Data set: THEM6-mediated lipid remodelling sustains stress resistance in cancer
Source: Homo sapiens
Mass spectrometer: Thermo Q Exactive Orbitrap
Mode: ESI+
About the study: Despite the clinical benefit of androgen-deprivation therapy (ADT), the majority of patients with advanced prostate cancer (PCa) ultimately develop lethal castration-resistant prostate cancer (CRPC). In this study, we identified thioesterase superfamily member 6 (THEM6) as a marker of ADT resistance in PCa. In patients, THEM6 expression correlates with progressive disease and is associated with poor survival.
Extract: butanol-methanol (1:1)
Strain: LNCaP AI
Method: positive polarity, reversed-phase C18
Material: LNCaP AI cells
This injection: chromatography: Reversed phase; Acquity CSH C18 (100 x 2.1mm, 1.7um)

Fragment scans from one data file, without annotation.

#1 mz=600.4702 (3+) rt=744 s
600.4740:8.9
415.2542:24.0
404.8478:100.0
386.8379:31.1
284.8889:3.0
177.1121:10.3
133.0862:15.2

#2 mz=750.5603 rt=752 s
88.1122:100.0

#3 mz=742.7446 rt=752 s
731.0522:8.8
546.7921:70.8
528.7786:100.0
510.7687:34.5
492.7571:8.3
448.8150:9.7
440.5382:8.1
408.8198:8.1
376.8659:8.1
317.9682:7.6
154.8909:8.1
65.0484:6.9
59.0493:8.7

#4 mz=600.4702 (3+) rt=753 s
1340.8693:3.6
600.4662:5.6
502.8267:3.4
415.2548:32.8
404.8478:100.0
386.8375:37.0
368.8301:3.0
284.8904:5.4
177.1118:9.8
164.9298:3.6
133.0859:20.2

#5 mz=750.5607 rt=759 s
88.1122:100.0

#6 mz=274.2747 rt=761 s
274.2743:100.0
109.9303:0.7
91.3749:3.0
85.0488:0.7

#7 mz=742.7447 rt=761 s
546.7904:100.0
528.7786:96.0
510.7669:47.6
443.9791:7.8
426.8312:11.2
249.1473:8.2
127.9282:7.4
98.0094:7.2
85.8777:7.4

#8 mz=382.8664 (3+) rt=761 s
364.8557:5.1
284.8891:100.0
266.8784:44.5
262.9072:18.3
244.8961:6.4
164.9302:69.4
142.9482:8.9

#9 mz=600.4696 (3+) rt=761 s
1446.9669:4.7
1096.3390:3.9
600.4695:7.0
454.6065:3.3
415.2542:39.2
404.8480:100.0
386.8381:37.1
327.2018:4.4
284.8879:6.0
177.1122:13.9
133.0857:16.8

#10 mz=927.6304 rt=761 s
927.6282:100.0
688.4263:7.6
658.9893:6.2
652.2720:6.9

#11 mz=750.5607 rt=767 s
88.1122:100.0

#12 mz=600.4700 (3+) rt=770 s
600.4761:3.7
502.8214:4.3
415.2556:29.3
404.8476:100.0
386.8376:34.3
284.8889:5.0
177.1121:10.7
133.0859:16.6

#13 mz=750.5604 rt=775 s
88.1122:100.0

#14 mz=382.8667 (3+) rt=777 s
364.8552:4.9
346.8435:4.6
284.8890:100.0
266.8784:44.8
262.9069:17.0
244.8960:5.5
164.9302:63.5
142.9481:8.9

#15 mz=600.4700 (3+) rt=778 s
943.1602:3.0
739.7089:3.4
647.7807:3.1
600.4691:4.8
415.2544:32.2
404.8480:100.0
386.8380:31.9
284.8889:8.4
266.8804:3.0
177.1120:5.0
164.9305:3.0
133.0863:15.1

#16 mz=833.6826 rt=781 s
833.6884:24.0
309.9145:15.8
181.0852:15.1
167.0701:100.0
123.1173:14.0

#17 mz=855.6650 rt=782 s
855.6619:100.0
761.1376:9.6
541.2731:9.4
505.2491:9.3
453.4442:9.2
231.9329:8.2
157.1535:8.7
75.9188:7.2
75.0722:7.0

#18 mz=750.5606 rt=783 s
88.1122:100.0

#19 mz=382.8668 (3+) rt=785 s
364.8559:4.8
346.8441:5.0
284.8891:100.0
266.8784:42.4
262.9070:19.0
244.8970:5.5
164.9302:67.5
142.9485:8.2

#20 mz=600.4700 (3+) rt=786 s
1448.4882:3.1
600.4688:9.5
415.2542:35.3
404.8479:100.0
386.8382:20.7
284.8892:9.1
177.1121:10.4
133.0863:16.9

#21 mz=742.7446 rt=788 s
546.7900:65.2
528.7759:100.0
510.7676:37.1
426.8256:9.0
348.8055:6.0
219.1605:7.0
214.0349:5.6
206.9570:5.6
59.0492:6.8

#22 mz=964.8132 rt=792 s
712.7513:7.3
465.8629:7.4
229.7737:7.9
130.9318:5.9
106.1120:5.8
102.1277:100.0
99.9653:5.3

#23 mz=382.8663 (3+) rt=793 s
364.8557:5.6
346.8454:3.1
284.8891:100.0
266.8785:41.2
262.9070:19.8
244.8963:6.1
164.9302:60.8
142.9482:8.0

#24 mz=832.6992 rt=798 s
832.6989:39.1
391.7736:3.2
288.1943:4.8
220.1339:4.8
206.1181:42.8
166.0865:100.0
139.9970:3.0
107.0849:4.7
95.0853:3.5
81.0700:17.2

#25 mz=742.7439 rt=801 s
556.1666:10.8
546.7888:65.2
528.7775:100.0
510.7675:35.2
448.8114:13.1
321.9840:8.7
280.7790:9.4
277.9611:10.0
264.2530:9.6
117.8380:9.9
59.0497:9.7

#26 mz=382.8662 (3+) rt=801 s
382.8663:3.1
364.8553:4.7
284.8890:100.0
266.8784:38.0
262.9070:17.2
244.8968:5.9
164.9302:59.2
142.9482:6.9

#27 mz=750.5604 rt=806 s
88.1122:100.0

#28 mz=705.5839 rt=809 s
705.5831:100.0
647.2955:1.0
527.3179:1.0
487.3907:1.3
469.8248:0.9
460.2386:1.0
250.7835:1.0
57.0566:0.7

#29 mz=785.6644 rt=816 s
785.6660:100.0
372.1749:8.1
278.9148:7.1
232.1824:8.0
215.0931:8.8
185.1504:7.8
184.0735:11.4
102.1280:29.2
86.0923:6.3

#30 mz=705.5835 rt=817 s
705.5861:100.0
153.4006:6.3
127.3565:6.6
110.4756:5.8
91.3679:11.6
59.0493:7.3

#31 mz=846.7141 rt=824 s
846.7048:100.0
769.8369:16.5
761.2006:16.4
575.5023:75.2
547.4722:59.9
362.0383:17.4
255.2448:14.4
220.1333:20.2
196.8274:15.0
180.1021:63.0
133.9054:13.5
81.0699:15.8

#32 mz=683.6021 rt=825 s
278.2435:6.8
267.0320:6.8
222.7841:6.8
161.0271:9.8
143.0163:100.0
115.0211:27.0
89.0058:11.8
55.0183:17.5

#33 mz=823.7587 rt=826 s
755.4502:93.8
691.4490:100.0
682.9180:96.7
141.8996:80.6
85.9819:83.1

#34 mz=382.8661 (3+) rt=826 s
364.8548:5.8
346.8437:4.5
284.8890:100.0
266.8783:41.3
262.9069:16.4
244.8967:6.4
164.9302:66.1
142.9481:7.9

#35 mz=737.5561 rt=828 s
737.5555:100.0
388.0437:5.5
154.1644:6.1
135.0853:5.4
74.0964:6.9

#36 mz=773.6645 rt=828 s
773.6551:100.0
753.3470:22.1
529.7576:17.7
497.6888:18.6
271.1385:18.4
173.1360:15.6
96.9559:18.1
58.9216:15.3

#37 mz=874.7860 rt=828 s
486.4715:85.4
428.7834:77.5
233.7470:100.0
197.1605:69.1
172.1275:68.2
109.1485:68.8
108.0631:72.3
87.9116:70.7

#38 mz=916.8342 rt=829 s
524.8073:6.2
411.8394:4.7
346.1288:4.7
197.7940:4.5
183.1400:3.9
142.0259:3.9
103.9345:3.8
100.8888:4.2
88.1122:100.0

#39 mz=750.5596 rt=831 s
88.1122:100.0

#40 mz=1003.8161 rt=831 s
1003.8161:100.0
404.9751:3.7
257.1196:3.3
86.0665:3.4

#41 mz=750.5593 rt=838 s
88.1122:100.0

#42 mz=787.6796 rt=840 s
787.6854:100.0
681.7881:12.6
184.0732:19.5
124.9521:12.8
123.0502:10.9

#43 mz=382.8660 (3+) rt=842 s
382.8642:3.8
364.8552:6.1
346.8445:4.6
284.8891:100.0
266.8784:45.8
262.9069:18.8
244.8961:7.3
164.9302:67.1
142.9485:8.4

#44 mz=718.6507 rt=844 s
539.8138:100.0
477.4519:85.1
466.3871:75.9
404.3029:94.7
327.8073:98.7
204.9521:84.9
144.9506:81.5
108.0803:70.5
75.9328:76.4

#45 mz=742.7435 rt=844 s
645.6754:9.2
591.7883:10.1
588.6099:9.7
546.7831:63.6
528.7780:100.0
510.7675:47.5
426.8289:14.5
408.8179:9.6
293.6927:8.1
217.7486:10.3

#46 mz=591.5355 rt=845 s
591.5350:100.0
434.2862:10.4
285.7694:9.9
254.1808:10.7
109.1013:10.5
99.0242:8.6
95.0856:15.8
83.0856:12.2
60.0199:8.7

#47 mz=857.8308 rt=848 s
810.8341:100.0
711.6920:78.2
464.4883:73.0
170.0938:59.6
106.9786:60.1

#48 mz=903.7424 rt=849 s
903.7468:100.0
566.3033:8.4
523.9233:6.4
520.6616:6.3

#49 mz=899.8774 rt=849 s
88.1122:100.0

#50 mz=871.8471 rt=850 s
478.2519:96.3
446.1693:100.0
125.0169:97.2
85.1017:88.3

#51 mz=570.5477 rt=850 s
570.5473:100.0
540.4998:5.1
377.9846:5.2
272.2962:6.6
238.7913:4.9
133.0865:6.6
106.1418:4.3
95.0856:11.4
89.0599:5.3
71.0856:10.0
69.0701:6.3
60.9124:4.3
57.0704:7.1
50.0005:3.5

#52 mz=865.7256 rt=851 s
865.7209:100.0
758.1611:14.1
540.5120:15.4
430.3958:13.0
101.0809:11.8
92.0053:11.3
60.0811:74.2

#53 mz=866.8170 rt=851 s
645.6404:5.0
272.5066:3.8
197.5893:4.3
92.6176:3.5
88.1122:100.0
61.8613:4.1

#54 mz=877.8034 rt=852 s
635.6498:20.4
605.5390:26.2
578.5121:40.3
577.5106:100.0
576.5041:24.3
292.0294:19.6
226.0610:16.5
208.9365:17.9
110.1427:17.8

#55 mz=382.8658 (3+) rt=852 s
364.8553:4.6
346.8443:3.4
284.8889:100.0
266.8784:42.9
262.9070:16.9
244.8963:5.6
164.9301:66.7
142.9481:9.1

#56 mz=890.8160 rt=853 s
874.0867:100.0
331.6902:92.7
304.6773:98.5
134.0375:82.8
95.9014:88.9
68.9497:87.8

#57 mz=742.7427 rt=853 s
699.1278:9.0
546.7891:66.6
528.7789:100.0
510.7669:40.3
502.9278:9.3
426.8253:11.5
347.9474:8.6
315.8776:8.2
90.9737:7.8
89.0950:6.4

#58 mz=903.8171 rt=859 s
648.4524:56.1
605.5409:73.8
604.5258:55.0
603.5275:100.0
467.8304:59.1
341.3658:54.1
295.9233:52.1
144.1454:54.8
76.9123:46.2
70.9499:48.7

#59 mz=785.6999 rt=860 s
785.7001:100.0
613.4919:6.3
402.1515:6.5
304.2538:5.8
62.9971:4.8

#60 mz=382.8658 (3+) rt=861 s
364.8551:5.6
346.8452:3.4
284.8890:100.0
266.8783:43.0
262.9071:19.2
244.8970:5.5
164.9301:68.5
142.9482:9.5
